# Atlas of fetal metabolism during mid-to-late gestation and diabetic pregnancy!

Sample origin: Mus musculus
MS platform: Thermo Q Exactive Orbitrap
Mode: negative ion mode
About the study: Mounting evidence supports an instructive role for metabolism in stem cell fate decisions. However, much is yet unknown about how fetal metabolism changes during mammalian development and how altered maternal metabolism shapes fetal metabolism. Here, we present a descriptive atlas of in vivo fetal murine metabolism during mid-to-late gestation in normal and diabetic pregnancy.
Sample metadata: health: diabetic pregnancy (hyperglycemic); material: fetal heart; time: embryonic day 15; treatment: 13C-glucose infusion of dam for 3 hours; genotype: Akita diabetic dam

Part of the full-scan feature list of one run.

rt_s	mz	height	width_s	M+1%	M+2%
511	337.0408	8.3e4	22	-	-
511	364.9842	5.8e4	19	-	-
511	294.9929	5.5e4	35	-	-
511	243.0982	5.5e4	19	-	-
511	208.0456	5.0e4	25	-	-
511	194.0036	4.2e4	16	-	-
511	402.1070	2.9e4	22	-	-
511	191.0880	2.6e4	16	-	-
511	304.0605	2.4e4	13	-	-
511	551.1456	2.3e4	13	-	-
511	458.0763	2.2e4	26	-	-
511	297.0393	1.9e4	29	-	-
511	191.0348	1.5e4	13	-	-
514	428.0260	1.1e5	29	-	-
514	365.0473	9.4e4	13	-	-
514	83.0125	8.7e4	32	-	-
514	355.0515	8.5e4	19	-	-
514	182.9345	8.5e4	25	-	-
514	313.0036	8.3e4	35	-	-
514	372.9701	7.0e4	22	-	-
514	274.1044	6.8e4	19	-	-
514	80.9734	6.2e4	19	-	-
514	149.0329	5.6e4	38	-	-
514	382.9952	5.0e4	19	-	-
514	224.0227	3.8e4	16	-	-
514	698.1356	3.7e4	13	-	-
514	391.0321	3.6e4	16	-	-
514	213.0010	3.5e4	25	-	-
514	260.0232	3.0e4	19	-	-
514	217.0151	2.7e4	22	-	-
514	423.0391	2.6e4	19	-	-
514	389.0567	2.2e4	13	-	-
517	427.0528	1.6e5	19	17	-
517	409.0425	1.4e5	19	-	-
517	343.0653	5.7e4	13	-	-
517	152.9793	5.2e4	25	-	-
517	393.0942	4.5e4	19	-	-
517	426.0551	4.3e4	19	-	-
517	408.0458	4.1e4	16	-	-
517	203.0663	4.1e4	29	-	-
517	439.0488	3.7e4	25	-	-
517	442.0475	3.7e4	13	-	-
517	209.9922	3.6e4	13	-	-
517	389.9847	2.8e4	25	-	-
517	190.9479	2.7e4	13	-	-
517	246.9768	2.3e4	16	-	-
517	142.0861	1.4e4	25	-	-
521	190.0171	2.0e5	42	-	-
521	509.0588	1.1e5	19	-	-
521	515.0548	6.7e4	16	-	-
521	533.0651	5.9e4	16	-	-
521	178.0340	4.6e4	19	-	-
521	424.0370	4.6e4	19	-	-
521	289.9946	4.5e4	13	-	-
521	150.9932	4.4e4	16	-	-
521	147.0232	4.0e4	25	-	-
521	115.0492	2.7e4	32	-	-
521	208.9992	2.5e4	16	-	-
521	531.0407	2.5e4	16	-	-
521	146.9811	2.4e4	16	-	-
521	385.0623	1.4e4	22	-	-
524	817.1093	2.0e5	16	28	-
524	632.0993	1.9e5	13	-	-
524	443.0456	1.7e5	16	-	-
524	637.0573	1.7e5	16	18	-
524	258.0381	1.5e5	22	-	-
524	120.9796	1.5e5	19	-	-
524	248.0408	1.5e5	32	-	-
524	508.0601	1.4e5	16	-	-
524	628.0555	1.4e5	19	26	-
524	612.0931	1.1e5	19	35	-
524	839.0913	1.1e5	16	-	-
524	468.0211	1.0e5	16	-	-
524	364.0274	8.7e4	16	-	-
524	211.0249	8.0e4	16	-	-
524	288.0056	7.9e4	19	-	-
524	421.1158	7.1e4	19	-	-
524	130.0610	7.0e4	19	-	-
524	229.0825	6.8e4	25	-	-
524	486.0317	6.6e4	13	-	-
524	265.9858	5.8e4	19	-	-
524	490.0503	5.0e4	16	-	-
524	611.0892	4.8e4	19	-	-
524	659.0388	4.8e4	13	-	-
524	534.0640	4.5e4	13	-	-
524	315.0497	4.1e4	29	-	-
524	147.0108	3.9e4	29	-	-
524	527.0693	3.9e4	16	-	-
524	526.0705	3.4e4	13	-	-
524	247.9841	3.2e4	13	-	-
524	503.9983	3.1e4	26	-	-
524	420.0077	3.0e4	19	-	-
524	184.9516	2.8e4	59	-	-
524	247.9751	2.6e4	13	-	-
524	111.0187	2.6e4	32	-	-
524	400.0549	2.5e4	16	-	-
524	466.0012	2.5e4	13	-	-
524	96.9585	2.0e4	16	-	-
524	381.2026	1.7e4	19	-	-
524	269.2485	1.7e4	307	-	-
524	182.9499	1.6e4	25	-	-
524	269.2120	1.6e4	19	-	-
527	273.0379	1.1e5	19	-	-
527	149.0354	9.8e4	22	-	-
527	171.9997	7.8e4	19	-	-
527	73.0282	7.6e4	45	-	-
527	448.0036	6.0e4	19	-	-
527	259.9842	5.8e4	25	-	-
527	397.0383	5.1e4	13	-	-
527	246.9676	4.5e4	19	-	-
527	260.9932	3.6e4	13	-	-
527	272.0030	3.4e4	13	-	-
527	182.9741	3.3e4	486	-	-
527	188.0192	3.3e4	29	-	-
527	202.0714	2.7e4	26	-	-
527	644.0241	2.0e4	16	-	-
527	156.9421	1.9e4	29	-	-
527	156.0655	1.5e4	32	-	-
530	448.1125	9.8e4	35	22	-
530	171.0402	7.6e4	22	-	-
530	562.0825	6.3e4	13	-	-
530	184.9670	4.9e4	75	-	-
530	189.0507	4.4e4	26	-	-
530	769.0744	4.3e4	13	-	-
530	94.9917	4.2e4	65	-	-
530	122.9663	2.8e4	29	-	-
530	183.0304	2.2e4	16	-	-
530	120.0654	1.3e4	16	-	-
533	373.0289	1.4e5	16	-	-
533	310.0094	6.0e4	13	-	-
533	421.0390	5.1e4	38	-	-
533	589.0230	2.9e4	13	-	-
533	77.0132	1.5e4	13	-	-
536	166.0135	1.8e5	45	-	-
536	136.9902	1.4e5	19	-	-
536	492.0660	1.3e5	13	-	-
536	219.9774	1.1e5	26	-	-
536	139.9912	9.2e4	13	-	-
536	294.0827	8.6e4	23	-	-
536	179.9964	6.5e4	26	-	-
536	122.0235	5.9e4	48	-	-
536	201.9854	5.6e4	19	-	-
536	120.0190	5.4e4	22	-	-
536	350.0489	3.8e4	13	-	-
536	461.0241	3.6e4	13	-	-
536	332.0386	2.7e4	13	-	-
536	179.9909	2.7e4	16	-	-
536	240.0177	2.6e4	16	-	-
536	123.0188	2.3e4	16	-	-
536	167.9963	1.9e4	13	-	-
536	399.0449	1.8e4	13	-	-
539	351.0992	2.0e5	19	-	-
539	340.9971	1.9e5	13	-	-
539	563.0680	1.4e5	13	-	-
539	585.0511	1.2e5	13	-	-
539	161.0080	1.1e5	19	-	-
539	195.9685	9.1e4	19	-	-
539	180.0034	9.0e4	19	-	-
539	488.0581	8.8e4	13	-	-
539	163.0238	8.4e4	62	-	-
539	539.1486	8.4e4	16	-	-
539	223.9934	8.3e4	19	-	-
539	264.0357	8.2e4	23	-	-
539	466.0138	7.5e4	13	-	-
539	160.0240	7.0e4	19	-	-
539	318.9775	6.1e4	16	-	-
539	260.0885	5.9e4	23	-	-
539	141.0077	5.6e4	23	-	-
539	172.0242	5.0e4	26	-	-
539	492.1177	4.5e4	13	-	-
539	318.9865	4.4e4	13	-	-
539	324.9945	4.2e4	13	-	-
539	295.0801	3.7e4	13	-	-
539	323.0773	3.5e4	16	-	-
539	177.9666	2.4e4	13	-	-
539	228.0274	1.9e4	16	-	-
539	246.9611	1.5e4	13	-	-
543	219.0615	1.5e5	16	-	-
543	274.1407	1.4e5	16	-	-
543	140.0283	1.3e5	23	-	-
543	102.0265	1.1e5	16	-	-
543	342.0566	1.1e5	13	-	-
543	370.0304	9.7e4	16	-	-
543	266.0880	9.3e4	23	-	-
543	233.0774	9.2e4	19	-	-
543	295.9661	8.9e4	13	-	-
543	280.0130	8.9e4	64	-	-
543	253.0497	7.9e4	16	-	-
543	140.0062	7.8e4	13	-	-
543	246.0251	7.2e4	23	-	-
543	407.1068	6.0e4	13	-	-
543	201.0510	5.7e4	13	-	-
543	306.9890	4.5e4	13	-	-
543	503.1612	4.3e4	26	-	-
543	276.0833	3.7e4	13	-	-
543	140.0331	3.5e4	23	-	-
543	231.0268	3.3e4	13	-	-
543	263.9418	2.4e4	13	-	-
543	103.0298	2.4e4	13	-	-
543	179.0090	1.9e4	13	-	-
